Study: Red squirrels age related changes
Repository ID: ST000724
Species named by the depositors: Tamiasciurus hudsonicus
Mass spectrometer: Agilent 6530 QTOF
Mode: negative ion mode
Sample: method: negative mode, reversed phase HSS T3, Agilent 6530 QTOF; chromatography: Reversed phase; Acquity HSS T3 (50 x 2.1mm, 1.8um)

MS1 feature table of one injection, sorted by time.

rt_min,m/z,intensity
19.78,377.235,6.0e3
19.78,523.328,4.0e3
19.78,425.200,2.6e3
19.78,243.196,2.1e3
19.79,333.207,2.6e3
19.79,513.296,2.3e3
19.79,343.249,1.7e3
19.80,716.266,1.7e3
19.81,411.203,4.0e3
19.81,277.144,3.6e3
19.81,248.960,1.5e3
19.81,427.213,1.5e3
19.82,134.864,1.6e3
19.84,433.281,3.9e3
19.85,495.297,9.7e3
19.85,233.155,5.0e3
19.86,239.165,1.1e4
19.86,453.286,3.0e3
19.88,614.237,8.1e3
19.88,637.227,2.7e3
19.88,353.232,2.1e3
19.89,613.231,1.1e4
19.89,649.207,2.9e3
19.89,681.219,1.5e3
19.89,357.211,1.5e3
19.91,505.245,3.3e3
19.96,433.258,3.1e3
19.97,337.238,4.7e3
19.98,570.297,4.2e3
19.98,367.201,2.0e3
19.98,572.297,1.7e3
19.99,335.105,3.2e3
19.99,403.208,2.4e3
19.99,371.201,2.2e3
19.99,648.317,2.0e3
19.99,346.138,1.8e3
19.99,604.320,1.5e3
20.00,413.124,1.5e3
20.00,375.209,1.4e3
20.01,815.570,3.1e3
20.01,611.290,2.3e3
20.01,604.203,4.0e3
20.01,542.333,3.2e3
20.02,651.485,5.0e3
20.02,604.206,3.9e3
20.02,640.181,1.9e3
20.02,605.205,1.6e3
20.02,627.374,1.6e3
20.02,239.125,1.4e3
20.06,492.277,1.9e3
20.06,641.355,3.9e3
20.08,134.890,2.4e3
20.09,361.238,5.1e3
20.10,519.225,4.0e3
20.11,528.179,4.1e3
20.12,403.210,3.6e3
20.12,393.183,1.4e3
20.13,311.222,5.6e3
20.13,371.199,3.4e3
20.13,373.198,1.4e3
20.13,566.277,1.4e3
20.14,173.926,1.7e3
20.16,413.119,5.9e3
20.16,444.062,1.9e3
20.16,475.094,1.5e3
20.16,757.489,4.6e3
20.16,635.342,2.5e3
20.16,514.012,1.8e3
20.16,373.133,1.4e3
20.17,613.375,3.2e3
20.17,740.172,2.7e3
20.17,501.995,1.7e3
20.18,338.105,1.9e3
20.18,937.373,1.6e3
20.18,734.170,1.5e3
20.19,798.425,2.6e3
20.19,394.052,2.0e3
20.20,337.236,3.6e3
20.20,422.020,3.1e3
20.20,939.368,2.7e3
20.20,417.053,2.6e3
20.20,648.198,1.9e3
20.20,615.385,1.7e3
20.20,894.380,1.6e3
20.20,423.034,1.5e3
20.21,695.249,5.5e3
20.21,953.395,4.8e3
20.21,696.235,4.5e3
20.21,690.192,4.2e3
20.21,162.839,3.3e3
20.21,855.418,3.2e3
20.21,932.369,3.1e3
20.21,657.199,2.7e3
20.21,110.976,2.3e3
20.21,136.892,1.6e3
20.21,918.387,1.0e4
20.21,645.235,8.8e3
20.21,147.009,6.6e3
20.21,627.375,4.9e3
20.21,636.232,4.1e3
20.21,903.412,3.9e3
20.21,561.305,3.8e3
20.21,205.159,3.8e3
20.21,617.272,3.5e3
20.21,631.287,2.4e3
20.21,199.805,2.1e3
20.21,449.018,1.8e3
20.21,375.102,1.7e3
20.21,649.193,1.6e3
20.22,887.368,1.1e4
20.22,403.018,1.1e4
20.22,875.415,1.0e4
20.22,619.267,9.9e3
20.22,450.013,5.2e3
20.22,647.197,4.4e3
20.22,593.253,4.1e3
20.22,195.812,4.0e3
20.22,464.080,3.5e3
20.22,904.399,3.5e3
20.22,662.199,2.9e3
20.22,450.093,2.9e3
20.22,406.055,2.5e3
20.22,361.121,1.7e3
20.22,451.104,1.6e3
20.22,191.020,1.6e3
20.22,421.031,1.5e3
20.22,967.413,1.5e3
20.22,117.928,1.4e3
20.23,121.029,9.3e3
20.23,197.808,4.4e3
20.23,938.358,3.3e3
20.23,899.368,1.9e3
20.23,917.405,1.7e3
20.23,945.375,1.4e3
20.24,205.161,4.4e3
20.24,420.022,4.3e3
20.24,160.842,3.7e3
20.24,205.839,2.9e3
20.24,893.379,2.4e3
20.24,457.212,2.2e3
20.24,643.269,2.1e3
20.24,407.014,2.0e3
20.25,448.016,7.9e3
20.25,589.376,4.0e3
20.25,976.348,2.2e3
20.26,134.893,3.6e3
20.26,422.025,3.5e3
20.26,207.836,2.6e3
20.26,654.215,1.6e3
20.26,590.376,1.6e3
20.26,155.866,1.5e3
20.26,257.818,4.5e3
20.26,431.079,3.2e3
20.26,417.059,2.7e3
20.26,734.172,1.9e3
20.26,362.124,1.6e3
20.27,635.241,6.0e3
20.27,257.820,4.8e3
20.27,255.822,4.6e3
20.27,935.372,3.7e3
20.27,637.234,3.4e3
20.27,191.860,2.7e3
20.27,466.259,2.5e3
20.27,193.857,2.4e3
20.27,153.868,2.3e3
20.27,501.994,2.2e3
20.27,259.816,1.9e3
20.28,497.999,1.1e4
20.28,836.473,5.3e3
20.28,597.235,1.7e3
20.28,742.172,1.5e3
20.28,686.236,1.5e3
20.29,512.269,6.4e3
20.29,512.014,3.5e3
20.29,740.174,2.7e3
20.29,646.257,2.3e3
20.29,514.013,2.2e3
20.30,708.447,1.5e3
20.31,604.326,3.1e3
20.31,454.095,1.6e3
20.31,407.099,3.6e3
20.32,472.066,3.7e3
20.32,672.298,3.1e3
20.32,829.340,2.8e3
20.32,911.493,1.8e3
20.32,669.436,1.6e3
20.32,307.190,1.5e3
20.33,611.358,7.0e3
20.33,510.247,2.6e3
20.33,673.316,2.2e3
20.33,679.333,2.1e3
20.33,714.246,1.9e3
20.33,475.085,1.5e3
20.33,476.065,1.4e3
20.34,430.123,3.3e3
20.34,391.285,2.5e3
20.34,468.112,1.9e3
20.34,607.146,1.5e3
20.34,439.092,1.5e3
20.35,441.178,2.1e3
20.35,432.117,1.8e3
20.35,532.076,1.5e3
20.36,379.212,7.7e3
20.36,283.191,6.6e3
20.36,413.121,3.9e3
20.36,335.220,3.5e3
20.36,361.237,3.5e3
20.36,406.070,3.2e3
20.36,411.142,3.2e3
20.36,437.095,1.8e3
20.37,635.325,1.9e3
20.38,397.221,3.0e3
20.38,367.204,1.9e3
20.39,350.210,9.0e3
20.39,295.190,2.6e3
20.40,195.139,5.3e3
20.40,281.141,3.4e3
20.41,238.078,2.6e3
20.44,257.131,5.7e3
20.44,481.281,3.8e3
20.44,131.945,2.0e3
20.44,215.869,1.5e3
20.45,604.325,4.3e3
20.45,134.865,1.5e3
20.46,503.322,4.3e3
20.46,288.620,3.1e3
20.46,377.241,2.1e3
20.49,484.283,9.5e3
20.49,578.265,2.8e3
20.49,575.171,2.0e3
20.49,748.440,1.8e3
20.50,506.265,1.0e4
20.50,548.232,9.6e3
20.50,919.602,7.8e3
20.50,584.281,4.4e3
20.50,573.172,2.5e3
20.51,646.253,1.6e3
20.51,547.227,1.5e3
20.51,495.262,1.6e3
20.52,608.344,5.3e3
20.52,347.198,3.8e3
20.53,528.178,4.9e3
20.53,335.222,4.6e3
20.53,635.316,1.5e3
20.55,395.202,2.1e3
20.55,173.926,2.0e3
20.56,405.229,3.8e3
20.57,716.266,2.4e3
20.57,163.897,2.0e3
20.57,140.986,1.6e3
20.58,604.325,7.0e3
20.58,129.936,1.5e3
20.59,453.286,8.3e3
20.59,443.257,5.5e3
20.59,475.268,4.4e3
20.59,241.180,2.5e3
20.59,465.239,1.6e3
20.59,594.296,1.4e3
20.60,295.190,2.1e3
20.61,144.923,4.5e3
20.61,503.322,2.2e3
20.61,347.198,5.4e3
20.62,628.328,1.8e3
20.63,243.196,2.3e3
20.63,549.269,1.8e3
20.64,377.239,2.7e3
20.64,221.946,1.9e3
20.64,119.908,1.5e3
20.65,516.281,1.5e3
20.66,102.955,1.9e3
20.67,335.223,4.6e3
20.69,343.995,1.8e3
20.70,459.274,3.7e3
20.70,427.261,2.5e3
20.71,101.935,1.7e3
20.72,242.946,1.7e3
20.73,174.956,6.7e3
20.74,625.360,5.9e3
20.74,493.281,1.8e3
20.75,180.973,2.5e3
20.76,164.926,1.8e3
20.76,269.211,1.5e3
20.78,100.934,9.9e3
20.79,335.223,2.7e3
20.80,361.236,1.8e3
20.81,363.251,1.8e3
20.81,379.249,1.4e3
20.82,604.324,5.6e3
20.82,589.301,3.1e3
20.84,606.339,5.5e3
20.86,516.294,9.5e3
20.86,506.266,3.5e3
20.86,897.621,2.5e3
20.86,584.290,2.2e3
20.86,578.267,1.7e3
20.87,548.233,3.6e3
20.87,315.253,3.1e3
20.87,479.301,2.4e3
20.88,285.207,2.1e3
20.88,367.198,1.4e3
20.91,611.380,3.0e3
20.91,663.359,1.9e3
20.93,955.972,7.5e3
20.93,982.990,1.7e3
20.94,620.339,2.5e3
20.95,503.322,2.6e3
20.96,597.361,1.5e3
20.96,431.316,4.5e3
20.96,445.295,1.9e3
20.97,554.316,2.0e3
20.98,606.341,4.9e3
20.99,361.221,2.0e3
20.99,513.273,2.0e3
21.01,337.237,1.7e3
21.02,242.943,1.5e3
21.03,335.222,2.7e3
21.03,248.961,1.5e3
21.06,519.318,6.2e3
21.06,363.252,1.8e3
21.06,533.301,1.6e3
21.10,473.276,4.1e3
21.10,331.190,1.7e3
21.11,361.207,2.0e3
21.11,444.213,1.5e3
21.11,329.193,1.4e3
21.13,415.271,2.2e3
21.13,413.288,1.8e3
21.13,405.243,1.4e3
21.16,315.254,4.3e3
21.16,505.336,1.7e3
21.18,295.227,1.0e4
21.18,625.362,1.6e3
21.18,638.348,1.4e3
21.21,637.345,3.5e3
21.21,250.144,6.5e3
21.22,269.210,2.0e3
21.22,331.190,1.7e3
21.23,269.212,2.0e3
21.23,297.207,1.8e3
21.26,663.360,2.3e3
21.28,351.230,3.6e3
21.29,333.206,3.2e3
21.29,383.244,1.8e3
21.30,285.207,5.8e3
21.30,293.212,3.7e3
21.36,389.269,2.7e3
21.36,665.374,1.8e3
21.36,495.329,1.7e3
21.40,556.332,3.7e3
21.40,197.154,1.8e3
21.41,502.274,1.6e3
21.42,265.149,7.6e3
21.43,337.236,2.2e3
21.43,485.309,1.8e3
21.43,455.250,1.5e3
21.44,337.239,2.4e3
21.44,658.360,2.0e3
21.44,669.279,1.9e3
21.45,267.196,6.0e3
21.45,533.332,1.6e3
21.46,611.379,2.8e3
21.46,339.216,1.8e3
21.46,242.943,1.4e3
21.46,134.893,4.0e3
21.46,367.248,1.8e3
21.47,445.260,4.6e3
21.47,136.892,1.7e3
21.48,315.165,3.2e3
21.49,331.192,3.1e3
21.52,389.198,6.1e3
21.52,385.201,2.6e3
21.52,379.171,1.5e3
21.53,542.293,1.5e3
21.53,411.184,1.5e3
21.54,475.326,7.6e3
21.54,376.206,1.9e3
21.55,276.161,2.0e3
21.56,269.213,3.8e3
21.56,753.405,1.7e3
21.57,621.328,4.3e3
21.57,499.191,2.1e3
21.57,489.163,1.5e3
21.57,497.318,1.4e3
21.58,309.207,7.3e3
21.58,591.463,3.7e3
21.58,644.374,2.2e3
21.58,665.377,2.1e3
21.58,422.096,2.0e3
21.58,423.163,1.4e3
21.59,243.196,9.0e3
21.59,479.337,7.6e3
21.59,395.154,7.3e3
21.59,431.204,6.9e3
21.59,681.431,5.0e3
21.59,405.264,3.8e3
21.59,425.185,3.7e3
21.59,671.403,2.9e3
21.59,421.173,2.9e3
21.59,420.096,2.3e3
21.59,931.661,2.2e3
